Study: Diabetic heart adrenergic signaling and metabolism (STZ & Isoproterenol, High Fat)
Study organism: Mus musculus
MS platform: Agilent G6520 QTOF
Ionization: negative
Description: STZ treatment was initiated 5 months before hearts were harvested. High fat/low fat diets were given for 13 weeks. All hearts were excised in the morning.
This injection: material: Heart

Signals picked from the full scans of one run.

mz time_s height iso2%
195.812 958 7.1e2 -
492.328 958 7.0e2 -
491.270 959 1.4e3 -
275.108 959 8.0e2 -
299.822 959 7.4e2 -
177.038 959 6.8e2 -
235.925 959 6.8e2 -
416.271 960 1.4e3 -
450.315 960 1.3e3 -
530.322 960 1.3e3 -
490.288 960 1.2e3 -
565.311 960 7.1e2 -
272.887 961 1.6e3 -
290.908 961 1.1e3 -
317.100 961 9.0e2 -
255.232 961 9.0e2 -
432.264 962 8.4e2 -
389.125 962 6.9e2 -
504.302 963 1.3e3 -
289.910 963 1.2e3 -
532.312 963 7.9e2 -
316.062 963 7.1e2 -
415.283 963 7.0e2 -
177.035 963 6.9e2 -
486.256 964 9.6e2 -
289.065 964 8.3e2 -
531.299 964 8.1e2 -
431.279 964 7.7e2 -
285.098 964 7.2e2 -
472.253 965 9.5e2 -
263.006 966 1.4e3 -
477.279 966 1.1e3 -
331.107 967 9.6e2 -
365.228 967 8.4e2 -
256.962 967 7.9e2 -
502.263 967 7.3e2 -
233.046 968 1.3e3 -
450.307 969 1.3e3 -
255.235 969 9.7e2 -
1159.991 970 1.0e3 -
337.898 970 7.4e2 -
141.017 970 7.0e2 -
250.985 972 1.4e3 -
444.242 972 1.3e3 -
471.262 972 9.1e2 -
516.287 972 7.2e2 -
431.275 972 7.1e2 -
464.276 972 6.9e2 -
403.002 973 8.4e2 -
391.258 973 8.1e2 -
259.921 973 7.5e2 -
607.384 973 7.5e2 -
311.906 973 6.8e2 -
529.287 974 9.8e2 -
465.254 975 8.1e2 -
617.347 976 1.1e3 -
409.282 976 9.6e2 -
828.991 977 8.7e2 -
188.941 977 7.9e2 -
474.276 977 7.8e2 -
270.903 978 9.8e2 -
321.197 978 9.7e2 -
405.159 978 8.3e2 -
211.931 978 7.3e2 -
619.341 978 7.0e2 -
391.238 978 6.8e2 -
531.297 979 9.6e2 -
316.066 979 8.3e2 -
502.269 979 8.0e2 -
208.073 979 7.6e2 -
470.258 980 1.4e3 -
505.279 980 1.2e3 -
176.910 980 8.1e2 -
471.269 980 7.7e2 -
643.360 980 6.9e2 -
174.962 981 1.4e3 -
174.061 981 1.3e3 -
490.295 981 1.2e3 -
530.322 981 1.1e3 -
529.292 981 1.0e3 -
331.108 981 9.7e2 -
132.993 981 7.3e2 -
450.307 982 1.0e3 -
591.330 982 7.7e2 -
391.254 982 7.4e2 -
388.139 983 1.2e3 -
347.214 983 1.0e3 -
446.256 983 7.6e2 -
346.094 983 7.1e2 -
582.368 984 8.2e2 -
499.280 984 8.2e2 -
492.316 984 7.7e2 -
271.101 984 7.2e2 -
513.297 985 1.5e3 -
294.891 985 9.2e2 -
248.975 985 7.4e2 -
116.959 986 1.3e3 -
297.825 986 1.0e3 -
460.231 986 7.4e2 -
637.353 987 1.0e3 -
671.338 987 9.2e2 -
347.210 987 7.4e2 -
418.236 988 1.1e3 -
138.941 988 9.1e2 -
419.278 988 7.8e2 -
519.110 988 7.6e2 -
531.307 988 7.4e2 -
506.294 988 6.9e2 -
391.252 989 8.3e2 -
828.994 989 7.7e2 -
565.301 989 7.5e2 -
328.962 989 7.1e2 -
317.093 990 7.3e2 -
405.161 990 7.1e2 -
318.261 990 7.0e2 -
406.252 991 7.5e2 -
195.033 991 7.0e2 -
465.253 992 9.1e2 -
136.890 992 8.9e2 -
390.127 992 8.2e2 -
283.266 992 8.2e2 -
607.374 992 7.9e2 -
516.291 992 7.9e2 -
409.275 993 8.9e2 -
329.096 994 9.1e2 -
431.270 994 7.9e2 -
444.242 995 1.5e3 -
490.289 995 1.3e3 -
432.267 995 1.0e3 -
326.030 995 1.0e3 -
176.898 995 9.0e2 -
450.311 997 1.5e3 -
331.104 997 7.7e2 -
471.261 997 6.9e2 -
502.267 998 9.5e2 -
403.001 998 8.1e2 -
446.251 1000 8.8e2 -
278.153 1000 7.7e2 -
617.349 1001 1.2e3 -
195.909 1001 7.4e2 -
404.232 1002 8.5e2 -
477.268 1003 1.3e3 -
514.295 1003 7.8e2 -
334.143 1003 7.7e2 -
388.134 1004 1.4e3 -
938.005 1004 1.4e3 -
472.253 1004 9.5e2 -
289.067 1004 8.0e2 -
255.824 1004 7.1e2 -
459.304 1005 1.2e3 -
448.276 1005 1.0e3 -
257.927 1005 9.2e2 -
160.844 1005 8.5e2 -
256.962 1005 8.4e2 -
358.158 1005 6.9e2 -
476.330 1006 1.4e3 -
365.228 1006 1.0e3 -
639.333 1006 7.1e2 -
317.098 1007 1.0e3 -
275.109 1008 9.3e2 -
450.313 1009 1.4e3 -
156.947 1009 1.2e3 -
499.279 1010 9.3e2 -
516.298 1010 7.8e2 -
513.296 1011 1.5e3 -
465.245 1011 8.9e2 -
321.193 1011 7.1e2 -
331.101 1012 8.9e2 -
409.281 1012 8.4e2 -
406.247 1012 7.8e2 -
693.973 1012 7.0e2 -
431.281 1013 9.7e2 -
637.345 1013 9.1e2 -
505.284 1014 1.2e3 -
326.027 1014 7.8e2 -
331.109 1014 7.1e2 -
196.995 1015 9.3e2 -
607.380 1015 7.6e2 -
504.300 1016 1.3e3 -
499.273 1016 9.4e2 -
174.988 1016 8.5e2 -
321.199 1017 8.9e2 -
256.959 1017 7.0e2 -
209.936 1018 1.4e3 -
673.361 1018 1.0e3 -
361.190 1018 7.9e2 -
391.254 1018 6.9e2 -
828.989 1018 6.8e2 -
364.240 1019 1.5e3 -
491.272 1019 1.4e3 -
530.319 1019 1.3e3 -
529.291 1019 9.8e2 -
390.129 1019 6.9e2 -
141.016 1020 7.6e2 -
248.975 1020 7.1e2 -
485.270 1020 6.9e2 -
477.271 1021 1.3e3 -
192.071 1021 7.3e2 -
299.822 1021 7.1e2 -
156.947 1022 1.4e3 -
